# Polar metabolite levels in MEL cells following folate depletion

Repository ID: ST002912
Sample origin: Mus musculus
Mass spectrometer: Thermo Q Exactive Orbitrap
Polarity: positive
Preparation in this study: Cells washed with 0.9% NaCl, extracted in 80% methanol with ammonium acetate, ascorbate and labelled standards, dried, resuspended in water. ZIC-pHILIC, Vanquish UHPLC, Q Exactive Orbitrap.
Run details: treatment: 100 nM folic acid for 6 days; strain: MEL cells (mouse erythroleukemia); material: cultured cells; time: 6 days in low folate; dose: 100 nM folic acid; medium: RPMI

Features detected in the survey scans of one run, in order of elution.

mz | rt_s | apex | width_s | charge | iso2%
106.086 | 502 | 3.2e5 | 30 | - | -
164.995 | 502 | 2.2e5 | 12 | - | -
139.018 | 502 | 1.3e5 | 46 | - | -
291.021 | 502 | 1.2e5 | 12 | - | -
298.096 | 502 | 1.2e5 | 69 | - | -
186.149 | 502 | 1.0e5 | 67 | - | -
168.077 | 502 | 9.0e4 | 23 | - | -
256.979 | 502 | 7.9e4 | 10 | - | -
384.150 | 502 | 6.8e4 | 16 | - | -
221.113 | 502 | 6.7e4 | 9 | - | -
170.118 | 502 | 6.5e4 | 35 | - | -
406.132 | 502 | 6.2e4 | 17 | - | -
227.102 | 502 | 5.3e4 | 39 | - | -
187.126 | 502 | 5.2e4 | 32 | - | -
258.073 | 504 | 5.6e4 | 9 | - | -
203.103 | 505 | 5.2e5 | 16 | - | -
292.115 | 505 | 3.3e5 | 10 | 1 | -
230.027 | 505 | 2.4e5 | 53 | - | -
173.021 | 505 | 2.1e5 | 14 | - | -
950.821 | 505 | 1.7e5 | 23 | - | -
574.094 | 505 | 1.5e5 | 14 | - | -
252.144 | 505 | 1.1e5 | 44 | - | -
234.997 | 505 | 8.9e4 | 12 | - | -
98.984 | 505 | 8.5e4 | 12 | - | -
285.199 | 505 | 8.4e4 | 43 | - | -
285.013 | 505 | 8.3e4 | 9 | - | -
246.001 | 505 | 8.0e4 | 32 | - | -
248.149 | 505 | 6.1e4 | 14 | - | -
177.087 | 505 | 6.0e4 | 42 | - | -
746.604 | 505 | 5.3e4 | 21 | - | -
191.111 | 505 | 5.1e4 | 16 | - | -
374.155 | 505 | 5.1e4 | 12 | - | -
279.093 | 505 | 4.9e4 | 7 | - | -
212.084 | 505 | 4.9e4 | 16 | - | -
181.008 | 507 | 1.2e5 | 12 | - | -
90.055 | 507 | 7.9e4 | 25 | - | -
666.132 | 507 | 5.9e4 | 9 | - | -
351.031 | 507 | 4.9e4 | 12 | - | -
276.051 | 508 | 3.6e5 | 14 | 1 | 2
345.188 | 508 | 1.1e5 | 15 | - | -
441.155 | 509 | 1.1e5 | 14 | 1 | -
146.027 | 509 | 6.2e4 | 14 | - | -
292.025 | 509 | 4.9e4 | 12 | - | -
260.160 | 510 | 2.1e5 | 14 | 1 | -
201.016 | 512 | 6.6e5 | 16 | - | -
358.043 | 512 | 1.0e5 | 18 | - | -
182.033 | 512 | 7.5e4 | 11 | - | -
222.998 | 512 | 7.2e4 | 9 | - | -
160.181 | 512 | 6.8e4 | 62 | - | -
295.113 | 512 | 5.4e4 | 44 | - | -
270.119 | 512 | 5.0e4 | 12 | - | -
247.140 | 514 | 6.9e5 | 14 | 1 | -
129.139 | 514 | 9.0e4 | 62 | - | -
348.140 | 514 | 8.9e4 | 15 | - | -
190.071 | 514 | 8.7e4 | 11 | - | -
330.129 | 514 | 8.5e4 | 18 | - | -
286.117 | 514 | 8.0e4 | 67 | - | -
244.118 | 514 | 6.8e4 | 58 | - | -
143.004 | 514 | 6.8e4 | 14 | - | -
375.187 | 514 | 6.5e4 | 15 | - | -
228.123 | 514 | 5.7e4 | 58 | - | -
395.159 | 515 | 1.4e5 | 8 | 1 | -
260.171 | 516 | 4.7e5 | 11 | - | -
174.087 | 516 | 3.3e5 | 16 | - | -
137.046 | 516 | 2.4e5 | 16 | - | -
350.101 | 516 | 2.2e5 | 10 | - | -
285.083 | 516 | 2.2e5 | 16 | - | -
147.076 | 516 | 1.8e5 | 25 | - | -
236.113 | 516 | 1.6e5 | 14 | - | -
267.072 | 516 | 1.5e5 | 15 | - | -
405.198 | 516 | 1.2e5 | 15 | - | -
218.048 | 516 | 1.0e5 | 21 | - | -
235.092 | 516 | 9.3e4 | 37 | - | -
194.010 | 516 | 8.7e4 | 11 | - | -
252.118 | 516 | 8.5e4 | 25 | - | -
289.049 | 516 | 7.9e4 | 15 | - | -
266.143 | 516 | 7.2e4 | 9 | - | -
223.092 | 516 | 6.3e4 | 11 | - | -
530.294 | 516 | 6.2e4 | 9 | 2 | -
415.211 | 516 | 5.3e4 | 51 | - | -
143.082 | 516 | 4.9e4 | 44 | - | -
322.106 | 519 | 5.1e5 | 10 | 1 | -
192.087 | 519 | 4.9e5 | 11 | - | -
401.214 | 519 | 4.6e5 | 18 | - | -
247.092 | 519 | 2.7e5 | 11 | - | -
313.983 | 519 | 2.7e5 | 11 | 1 | 19
362.101 | 519 | 2.1e5 | 8 | - | -
219.097 | 519 | 1.6e5 | 11 | - | -
203.066 | 519 | 1.2e5 | 14 | - | -
346.124 | 519 | 1.2e5 | 9 | - | -
258.045 | 519 | 1.1e5 | 11 | - | -
359.092 | 519 | 1.1e5 | 11 | - | -
248.113 | 519 | 1.0e5 | 14 | - | -
976.075 | 519 | 8.5e4 | 9 | - | -
233.046 | 519 | 8.1e4 | 16 | - | -
312.987 | 519 | 7.4e4 | 9 | - | -
340.248 | 519 | 7.2e4 | 8 | - | -
196.007 | 519 | 6.3e4 | 11 | - | -
254.175 | 519 | 5.8e4 | 37 | - | -
342.191 | 519 | 5.1e4 | 7 | - | -
